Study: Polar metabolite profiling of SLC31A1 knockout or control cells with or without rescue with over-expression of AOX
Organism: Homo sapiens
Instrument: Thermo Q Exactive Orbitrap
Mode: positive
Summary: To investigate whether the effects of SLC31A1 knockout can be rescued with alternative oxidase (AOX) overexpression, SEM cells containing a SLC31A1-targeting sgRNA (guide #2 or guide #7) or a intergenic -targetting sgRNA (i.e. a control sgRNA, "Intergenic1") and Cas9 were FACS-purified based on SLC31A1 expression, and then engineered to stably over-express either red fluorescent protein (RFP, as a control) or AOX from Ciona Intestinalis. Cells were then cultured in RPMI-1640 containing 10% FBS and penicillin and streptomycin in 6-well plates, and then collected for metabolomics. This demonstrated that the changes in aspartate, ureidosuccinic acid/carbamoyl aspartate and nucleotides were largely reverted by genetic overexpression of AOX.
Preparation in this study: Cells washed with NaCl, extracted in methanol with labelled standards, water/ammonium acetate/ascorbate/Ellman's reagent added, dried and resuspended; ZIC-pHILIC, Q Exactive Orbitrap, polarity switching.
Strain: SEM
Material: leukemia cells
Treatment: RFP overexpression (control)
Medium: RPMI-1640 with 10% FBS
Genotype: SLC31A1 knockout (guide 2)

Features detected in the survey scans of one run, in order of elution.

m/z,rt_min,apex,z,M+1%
294.227,5.71,3.9e4,-,-
294.054,5.71,3.7e4,-,-
513.085,5.71,3.2e4,-,-
207.018,5.71,2.7e4,-,-
118.091,5.74,1.5e5,-,-
141.123,5.74,5.5e4,-,-
118.052,5.74,5.0e4,-,-
243.098,5.74,4.6e4,-,-
126.074,5.74,2.7e4,-,-
132.097,5.76,9.7e4,-,-
102.051,5.76,8.1e4,-,-
136.022,5.76,6.7e4,-,-
118.092,5.76,5.5e4,-,-
198.043,5.76,4.9e4,-,-
185.084,5.76,4.7e4,-,-
207.124,5.76,3.7e4,-,-
131.162,5.76,3.6e4,-,-
132.062,5.76,3.5e4,-,-
195.088,5.76,3.4e4,-,-
664.454,5.76,3.0e4,-,-
197.092,5.79,9.1e4,-,-
175.108,5.79,7.2e4,-,-
203.082,5.79,6.8e4,-,-
240.142,5.79,5.0e4,-,-
187.181,5.79,5.0e4,-,-
300.201,5.79,3.9e4,-,-
193.143,5.79,3.9e4,-,-
128.034,5.79,3.2e4,-,-
253.082,5.81,1.6e5,-,-
320.077,5.81,1.4e5,-,-
190.071,5.81,1.1e5,-,-
390.119,5.81,9.7e4,-,-
154.074,5.81,5.5e4,-,-
210.061,5.81,5.4e4,-,-
138.122,5.81,5.2e4,-,-
402.095,5.81,4.9e4,-,-
311.179,5.81,4.6e4,-,-
261.108,5.81,2.8e4,-,-
130.159,5.84,3.8e5,-,-
319.065,5.84,1.1e5,-,-
240.050,5.84,4.3e4,-,-
127.050,5.84,3.3e4,-,-
225.087,5.86,1.5e5,-,-
275.070,5.86,1.3e5,-,-
120.061,5.86,1.1e5,-,-
200.103,5.86,4.0e4,-,-
90.547,5.86,3.9e4,-,-
174.112,5.86,3.8e4,-,-
99.055,5.86,3.2e4,-,-
90.055,5.89,3.6e5,-,-
113.071,5.89,1.2e5,-,-
318.117,5.89,6.6e4,-,-
180.032,5.89,5.1e4,-,-
518.034,5.89,4.8e4,-,-
159.113,5.89,4.1e4,-,-
186.089,5.89,3.8e4,-,-
162.009,5.89,3.2e4,-,-
121.063,5.91,7.2e4,-,-
338.088,5.91,4.9e4,-,-
215.139,5.91,4.5e4,-,-
247.109,5.91,3.5e4,-,-
120.062,5.93,1.0e5,-,-
120.101,5.93,5.1e4,-,-
179.064,5.93,4.6e4,-,-
187.096,5.93,4.0e4,-,-
94.065,5.93,3.7e4,-,-
131.034,5.93,3.2e4,-,-
120.070,5.96,1.3e5,-,-
113.023,5.96,8.3e4,-,-
80.049,5.96,6.1e4,-,-
277.103,5.96,5.5e4,-,-
147.076,5.96,4.9e4,-,-
211.169,5.96,4.2e4,-,-
270.103,5.96,4.1e4,-,-
436.931,5.96,3.4e4,-,-
203.113,5.96,3.3e4,-,-
156.029,5.96,2.6e4,-,-
72.044,5.98,3.7e5,-,-
102.058,5.98,1.5e5,-,-
159.092,5.98,5.8e4,-,-
193.134,5.98,5.1e4,-,-
229.099,5.98,4.5e4,-,-
136.112,5.98,4.5e4,-,-
205.082,5.98,4.4e4,-,-
120.073,5.98,3.8e4,-,-
198.149,5.98,3.7e4,-,-
120.085,5.98,3.0e4,-,-
134.118,6.01,9.5e4,-,-
272.135,6.01,8.9e4,-,-
155.075,6.01,5.8e4,-,-
228.232,6.01,4.1e4,-,-
251.047,6.01,3.4e4,-,-
140.034,6.01,3.1e4,-,-
122.070,6.03,1.3e5,-,-
120.061,6.03,1.2e5,-,-
137.045,6.03,1.1e5,-,-
89.997,6.03,6.8e4,-,-
120.071,6.03,5.5e4,-,-
204.100,6.03,3.9e4,-,-
132.081,6.03,3.7e4,-,-
